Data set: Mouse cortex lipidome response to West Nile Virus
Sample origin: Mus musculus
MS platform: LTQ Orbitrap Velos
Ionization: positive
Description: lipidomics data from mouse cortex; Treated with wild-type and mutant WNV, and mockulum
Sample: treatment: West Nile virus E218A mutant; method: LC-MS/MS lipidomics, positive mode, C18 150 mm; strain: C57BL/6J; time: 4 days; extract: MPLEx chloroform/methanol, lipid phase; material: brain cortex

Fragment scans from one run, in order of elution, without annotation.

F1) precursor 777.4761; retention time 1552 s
Intense [> 33 %]: m/z 696.4100, 759.6417
Moderate [8–33 %]: m/z 422.2662, 640.4955, 658.3566, 678.5217, 679.8596, 717.0913, 741.6945, 754.7223
Faint [≤ 8 %]: m/z 245.1267, 377.3911, 462.2805, 508.2716, 517.4526, 523.0499, 575.4932, 592.4486, 663.5861, 683.0438, 685.3748, 690.5137, 692.3523, 695.3883, 714.6527, 734.5354, 746.5856, 760.7169

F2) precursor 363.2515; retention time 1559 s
Intense [> 33 %]: m/z 363.2567
Moderate [8–33 %]: m/z 99.1115, 211.1529, 223.1367, 247.1465, 265.1989, 345.3521
Faint [≤ 8 %]: m/z 149.0632, 157.1284, 159.0428, 185.1505, 195.1750, 197.2211, 199.1446, 209.1254, 222.1188, 237.1947, 249.2052, 251.2482, 253.2216, 279.3282, 289.2637, 303.1699, 307.2946, 321.1741, 327.3133, 331.2028, 332.1483

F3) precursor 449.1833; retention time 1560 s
Intense [> 33 %]: m/z 294.3150, 295.3186

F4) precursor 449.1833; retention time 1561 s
Intense [> 33 %]: m/z 242.9773, 295.2933
Moderate [8–33 %]: m/z 294.2979, 417.2491

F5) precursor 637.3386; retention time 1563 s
Intense [> 33 %]: m/z 353.1870, 581.2807, 637.3414
Moderate [8–33 %]: m/z 165.0309, 297.1245, 525.2194
Faint [≤ 8 %]: m/z 241.0619, 581.1932

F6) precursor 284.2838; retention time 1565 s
Intense [> 33 %]: m/z 248.2111, 249.1962, 266.2188, 267.2212
Faint [≤ 8 %]: m/z 185.2253, 199.2181, 247.2232

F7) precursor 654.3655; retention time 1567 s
Intense [> 33 %]: m/z 169.0178, 181.1267, 210.0566, 227.1036, 310.1943, 329.0290, 329.8951, 395.3240, 397.2481, 398.2984, 524.2381, 561.5284, 598.3812, 599.1950, 610.4527, 611.4614, 618.6025, 636.5173
Moderate [8–33 %]: m/z 203.1358, 270.2728, 327.3015, 511.4863, 512.5427, 556.5098

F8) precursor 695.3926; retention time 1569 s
Intense [> 33 %]: m/z 581.2775, 637.3403
Moderate [8–33 %]: m/z 353.1871
Faint [≤ 8 %]: m/z 117.0908, 184.0734, 292.2248, 525.2171

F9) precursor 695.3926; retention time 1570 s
Intense [> 33 %]: m/z 541.6623, 637.4728, 677.5440
Moderate [8–33 %]: m/z 227.0066, 414.1859, 433.1036, 438.1667, 469.4497, 495.2747, 506.4970, 508.5950, 527.3465, 596.4465, 597.4888, 636.7892, 647.3771, 676.6635
Faint [≤ 8 %]: m/z 318.2324, 351.3572, 439.2470, 449.2538, 457.1877, 507.3619, 563.5154, 567.5963, 606.4963, 639.4323, 667.3615

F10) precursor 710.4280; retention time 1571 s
Intense [> 33 %]: m/z 581.2773, 637.3406
Moderate [8–33 %]: m/z 353.1872, 710.4281
Faint [≤ 8 %]: m/z 525.2140, 569.4259

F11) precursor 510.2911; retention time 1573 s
Intense [> 33 %]: m/z 167.9792, 449.2388
Moderate [8–33 %]: m/z 510.2909
Faint [≤ 8 %]: m/z 124.9371, 467.2493

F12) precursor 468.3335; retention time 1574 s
Intense [> 33 %]: m/z 294.3148, 295.3182, 296.3215, 314.3317
Moderate [8–33 %]: m/z 312.3252, 313.3288, 394.2974, 450.3233, 468.3338

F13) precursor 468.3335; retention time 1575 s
Intense [> 33 %]: m/z 450.3057
Moderate [8–33 %]: m/z 313.2776, 314.2967, 449.3845
Faint [≤ 8 %]: m/z 312.2873, 425.2672, 448.3255

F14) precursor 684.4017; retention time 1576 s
Intense [> 33 %]: m/z 583.2845, 639.3465
Moderate [8–33 %]: m/z 353.1870, 354.1902, 355.1931, 543.4030, 582.2814, 638.3436
Faint [≤ 8 %]: m/z 527.2221

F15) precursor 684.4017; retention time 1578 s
Intense [> 33 %]: m/z 639.3524
Moderate [8–33 %]: m/z 429.1525, 543.4266, 638.3938
Faint [≤ 8 %]: m/z 586.6240, 628.4281, 666.5287

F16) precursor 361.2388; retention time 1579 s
Intense [> 33 %]: m/z 208.1329, 220.0508
Moderate [8–33 %]: m/z 184.1701, 221.1007, 259.2731, 264.1885, 278.2972, 320.2034, 325.2199, 329.3869, 330.2430, 343.2533, 344.2289
Faint [≤ 8 %]: m/z 163.1140, 201.2560, 208.8174, 217.2419, 221.9377, 262.1246, 263.1350, 285.3481, 287.2341, 291.0517, 304.9467

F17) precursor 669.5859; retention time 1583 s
Intense [> 33 %]: m/z 613.3400, 651.2955
Moderate [8–33 %]: m/z 307.0251, 317.1772, 369.3300, 385.2270, 434.2574, 449.4603, 482.2992, 583.4330, 593.5197, 599.6131, 610.2072, 635.6981, 637.2749
Faint [≤ 8 %]: m/z 171.0328, 293.3325, 329.1525, 347.1047, 446.2956, 451.4907, 513.5480, 546.4988, 561.6357, 569.4211, 571.3218, 584.7098, 608.2045

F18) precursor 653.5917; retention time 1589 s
Intense [> 33 %]: m/z 285.2159, 397.2115, 510.4281, 592.4060, 621.5028, 635.3755
Moderate [8–33 %]: m/z 152.9633, 181.0914, 200.0735, 227.1290, 299.2541, 341.3902, 343.4096, 347.9609, 369.1916, 372.1204, 377.1257, 387.4220, 390.2794, 398.1660, 466.0247, 471.5229, 483.4965, 555.4344, 593.0453, 596.3628, 597.3282, 607.4261

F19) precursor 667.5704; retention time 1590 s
Intense [> 33 %]: m/z 327.2157, 346.7789, 363.8080, 477.2802, 517.2610, 533.1884, 540.4465, 569.4196, 603.1113, 623.4936, 650.3860
Moderate [8–33 %]: m/z 162.9893, 172.0204, 276.1257, 313.2519, 331.3609, 345.3675, 403.1597, 447.2131, 456.7074, 525.0523, 565.2255, 570.0577, 582.3027, 585.0334, 645.2712, 649.2786

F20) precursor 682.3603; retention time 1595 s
Intense [> 33 %]: m/z 637.3444
Moderate [8–33 %]: m/z 133.0856, 353.1869, 377.2419, 581.2878

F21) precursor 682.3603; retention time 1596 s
Intense [> 33 %]: m/z 377.2132, 637.4889, 673.5966
Moderate [8–33 %]: m/z 378.2427, 414.2478, 443.0539, 494.4942, 542.6524, 588.4665, 596.4430, 597.2992, 617.6740, 629.5173, 638.3392, 643.2571, 664.6086
Faint [≤ 8 %]: m/z 182.0162, 195.1844, 278.2953, 289.1424, 331.2935, 342.3846, 387.4088, 440.3033, 503.1526, 548.4738, 585.1104, 603.4140

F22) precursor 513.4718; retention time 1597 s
Intense [> 33 %]: m/z 230.1678, 495.3866
Moderate [8–33 %]: m/z 450.3478, 452.3661, 455.4106, 496.4613
Faint [≤ 8 %]: m/z 284.3127, 341.3710, 359.3232, 373.4361, 381.2755, 407.7628, 428.3585, 435.9212, 437.3916, 471.4086, 477.4356

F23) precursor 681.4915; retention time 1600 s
Intense [> 33 %]: m/z 637.3516
Moderate [8–33 %]: m/z 133.0855, 353.1837, 378.2462
Faint [≤ 8 %]: m/z 90.1068, 107.8574, 108.9763, 130.0805, 136.9978, 169.1873, 256.7199, 344.0653, 411.8440, 426.7224, 466.0031, 646.4124

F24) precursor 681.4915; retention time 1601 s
Intense [> 33 %]: m/z 341.2841, 369.2479, 443.1521, 637.5169, 663.7181
Moderate [8–33 %]: m/z 173.1083, 182.9900, 195.0377, 230.9264, 284.1859, 290.2059, 398.2680, 477.0570, 533.2899, 535.4661, 553.5627, 583.6572, 587.5583, 595.7828, 626.2662, 669.1662

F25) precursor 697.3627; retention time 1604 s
Intense [> 33 %]: m/z 599.4996, 637.3032
Moderate [8–33 %]: m/z 577.5182
Faint [≤ 8 %]: m/z 120.9660, 525.1777, 638.3094, 652.3534

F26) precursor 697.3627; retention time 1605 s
Intense [> 33 %]: m/z 599.5637, 637.2993
Moderate [8–33 %]: m/z 577.5664, 639.4235, 654.1945, 679.4844, 680.6245
Faint [≤ 8 %]: m/z 556.2526, 638.3123, 652.4805

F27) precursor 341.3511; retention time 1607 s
Intense [> 33 %]: m/z 267.2460, 285.2921, 323.2265
Moderate [8–33 %]: m/z 95.0981, 111.1220, 137.0095, 201.1917, 256.1200, 257.1616, 281.1030, 283.0921, 296.9992, 298.9602, 305.1529, 313.7842, 324.8574, 327.4035
Faint [≤ 8 %]: m/z 123.0943, 141.1851, 151.0836, 165.1801, 176.0966, 185.1669, 186.1834, 215.1146, 231.0656, 268.0079, 312.2854

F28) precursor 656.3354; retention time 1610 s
Intense [> 33 %]: m/z 304.3188, 311.3099, 342.2394, 390.2812, 528.4285, 533.4761, 534.4419, 551.0421, 558.7484, 593.6077, 596.6675, 600.3483, 613.3964, 638.7438, 639.5339
Moderate [8–33 %]: m/z 201.0891, 286.1962, 343.2769, 427.4467, 507.6136, 513.7514, 521.5367, 556.4211, 563.4764, 569.5598, 601.2424, 611.5406, 626.3147

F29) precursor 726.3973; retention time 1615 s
Intense [> 33 %]: m/z 603.4712, 627.6162, 683.3613
Moderate [8–33 %]: m/z 223.0812, 363.0869, 420.2805, 443.0809, 461.0875, 504.1993, 585.4709, 628.6537, 708.3202, 709.4081
Faint [≤ 8 %]: m/z 206.0600, 264.0460, 438.2660, 445.4290, 605.6207

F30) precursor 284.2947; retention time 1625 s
Intense [> 33 %]: m/z 248.2103, 266.2463, 267.2440
Moderate [8–33 %]: m/z 249.2300

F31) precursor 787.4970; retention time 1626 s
Intense [> 33 %]: m/z 221.0832, 222.0869, 726.3708
Moderate [8–33 %]: m/z 110.0599, 184.0729, 204.0567, 219.1738, 311.2935, 312.2965, 341.3037, 342.3080, 549.3410, 646.4047
Faint [≤ 8 %]: m/z 205.0616, 239.0930, 282.0740, 287.0936, 305.1050, 306.1072, 628.3956, 769.4142

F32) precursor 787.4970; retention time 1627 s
Intense [> 33 %]: m/z 549.4219, 769.4316
Moderate [8–33 %]: m/z 239.0952, 548.3679, 744.3796, 770.5862
Faint [≤ 8 %]: m/z 221.0671, 221.9651, 521.0535, 524.3826, 646.4670

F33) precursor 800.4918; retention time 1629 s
Intense [> 33 %]: m/z 124.0754, 184.0728, 221.0832, 562.3492, 739.3832
Moderate [8–33 %]: m/z 193.8727, 204.0578, 233.0837, 341.3032, 395.3161, 641.4086, 659.4136, 782.4302
Faint [≤ 8 %]: m/z 90.0848, 105.0202, 141.1870, 184.1216, 246.2443, 260.2979, 358.3032, 404.0724, 423.2660

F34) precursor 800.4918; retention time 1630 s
Intense [> 33 %]: m/z 562.4211, 782.4557
Moderate [8–33 %]: m/z 741.3896, 783.5221
Faint [≤ 8 %]: m/z 221.0680, 659.5029, 742.5197, 757.4626, 764.6749

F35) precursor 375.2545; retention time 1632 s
Intense [> 33 %]: m/z 292.1539, 358.2139
Moderate [8–33 %]: m/z 170.1132, 206.0208

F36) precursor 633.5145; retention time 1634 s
Intense [> 33 %]: m/z 194.1145, 220.1302, 633.5153
Moderate [8–33 %]: m/z 206.1147, 318.2396, 320.2553, 336.2501
Faint [≤ 8 %]: m/z 95.0855

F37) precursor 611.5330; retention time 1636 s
Intense [> 33 %]: m/z 355.0685, 356.0690, 611.5338
Moderate [8–33 %]: m/z 149.0446, 221.0837, 222.0835, 239.0940, 281.0501, 282.0505, 285.0092, 286.0083, 299.0602, 300.0612, 499.2407
Faint [≤ 8 %]: m/z 128.1420, 167.0555, 225.0440, 240.0964, 267.9963, 279.2298, 295.2755, 357.0686, 362.6807, 400.9831, 401.9873, 415.8417, 416.0348, 419.9921

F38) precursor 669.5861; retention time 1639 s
Intense [> 33 %]: m/z 669.5892
Moderate [8–33 %]: m/z 385.3568, 445.8810, 530.1235, 537.5358, 571.5914, 611.3112, 613.3522
Faint [≤ 8 %]: m/z 255.0223, 259.1876, 263.0426, 355.1040, 386.3123, 402.1173, 402.9774, 404.1876, 498.5572, 499.7250, 546.6506, 557.3240, 582.2172, 583.2784, 585.2090, 588.1732, 610.4832, 627.9857, 639.2063, 651.6429

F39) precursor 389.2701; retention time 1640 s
Intense [> 33 %]: m/z 306.1731, 372.2095
Moderate [8–33 %]: m/z 170.0218, 206.0231
Faint [≤ 8 %]: m/z 186.1335, 250.2327

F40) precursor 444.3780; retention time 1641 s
Intense [> 33 %]: m/z 311.2308, 381.3063, 399.2630, 426.4046, 427.4081
Moderate [8–33 %]: m/z 169.1718, 189.2026, 197.1323, 233.1915, 255.0935, 265.2485, 278.3044, 292.2820, 299.1472, 320.2138, 325.3347, 326.2707, 339.1868, 340.9260, 346.3647, 357.1443, 358.9635, 361.3851, 363.4227, 370.3013, 383.9199, 387.1200
Faint [≤ 8 %]: m/z 356.3151

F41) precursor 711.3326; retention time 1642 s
Intense [> 33 %]: m/z 375.3808, 455.2726, 569.7112, 607.3701, 612.7039, 625.4815, 651.1379, 652.6177, 653.9415, 667.0778, 693.5249
Moderate [8–33 %]: m/z 267.1720, 278.2356, 365.0089, 444.0156, 497.3288, 528.0536, 530.5040, 547.7375, 609.6348, 613.5801, 614.3875, 636.4341, 666.2290, 676.6147, 678.3789, 682.7695, 692.6357

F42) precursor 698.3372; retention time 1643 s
Intense [> 33 %]: m/z 542.1585, 598.2216, 654.2837
Moderate [8–33 %]: m/z 541.1566, 597.2182
Faint [≤ 8 %]: m/z 329.0956, 330.1002, 653.2794

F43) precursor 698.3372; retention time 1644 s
Intense [> 33 %]: m/z 654.3529
Moderate [8–33 %]: m/z 558.4380, 578.6823, 600.4470, 601.6299, 656.3169, 681.5438
Faint [≤ 8 %]: m/z 493.2808, 599.7763, 655.3244, 661.6460

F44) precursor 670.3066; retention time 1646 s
Intense [> 33 %]: m/z 283.1865, 370.0569, 384.4192, 385.4112, 396.0135, 458.3472, 482.3169, 551.8357, 573.5243, 593.5103, 611.4854, 612.5028, 613.3594, 615.9906, 641.7711, 652.8073, 654.0045
Moderate [8–33 %]: m/z 341.3595, 355.3618, 356.3813, 391.2622, 405.2385, 433.3318, 465.5261, 502.5154, 505.5261, 605.9390, 626.7831

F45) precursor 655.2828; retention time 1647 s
Intense [> 33 %]: m/z 543.1570, 599.2203, 655.2839
Moderate [8–33 %]: m/z 542.1587, 598.2210
Faint [≤ 8 %]: m/z 331.0923, 411.0619

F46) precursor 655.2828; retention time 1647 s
Intense [> 33 %]: m/z 599.2429
Moderate [8–33 %]: m/z 543.2103, 598.1670

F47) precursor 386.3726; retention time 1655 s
Intense [> 33 %]: m/z 97.0646, 109.0641, 123.1155, 128.9531, 129.8439, 158.1245, 163.9920, 175.8164, 219.9681, 304.1837, 330.2131, 334.9874, 368.3417, 369.2736, 370.2290

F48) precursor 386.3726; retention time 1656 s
Intense [> 33 %]: m/z 330.1932, 368.3429
Moderate [8–33 %]: m/z 141.9265, 151.0449, 212.1895, 218.1927, 243.0421, 274.2781, 278.0070, 308.2448, 323.2743, 325.6909, 328.1282, 331.1855, 341.1071
Faint [≤ 8 %]: m/z 258.1494, 342.4146, 343.3257

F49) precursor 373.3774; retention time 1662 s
Intense [> 33 %]: m/z 357.1365
Moderate [8–33 %]: m/z 187.0960
Faint [≤ 8 %]: m/z 111.0441, 128.9533, 254.7296, 297.2699, 340.1755, 355.2964, 371.2733

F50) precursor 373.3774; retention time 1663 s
Intense [> 33 %]: m/z 187.0439, 289.1265, 355.3013, 356.3417, 357.1955
Moderate [8–33 %]: m/z 121.0351, 163.1606, 165.1717, 169.0795, 194.0764, 225.2552, 245.1573, 250.2025, 255.0851, 273.1068, 274.2644, 284.9670, 313.2308, 315.2624, 317.1842, 323.3231, 328.2325, 328.9944, 331.0287, 333.0908, 337.2738, 338.4012, 371.7792

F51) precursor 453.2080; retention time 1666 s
Intense [> 33 %]: m/z 325.3572, 408.1205, 435.5077
Moderate [8–33 %]: m/z 278.1422, 407.2361, 411.3495
Faint [≤ 8 %]: m/z 312.2995, 357.2852, 365.3345, 368.0003, 369.1892, 393.3019, 421.6938, 436.3594
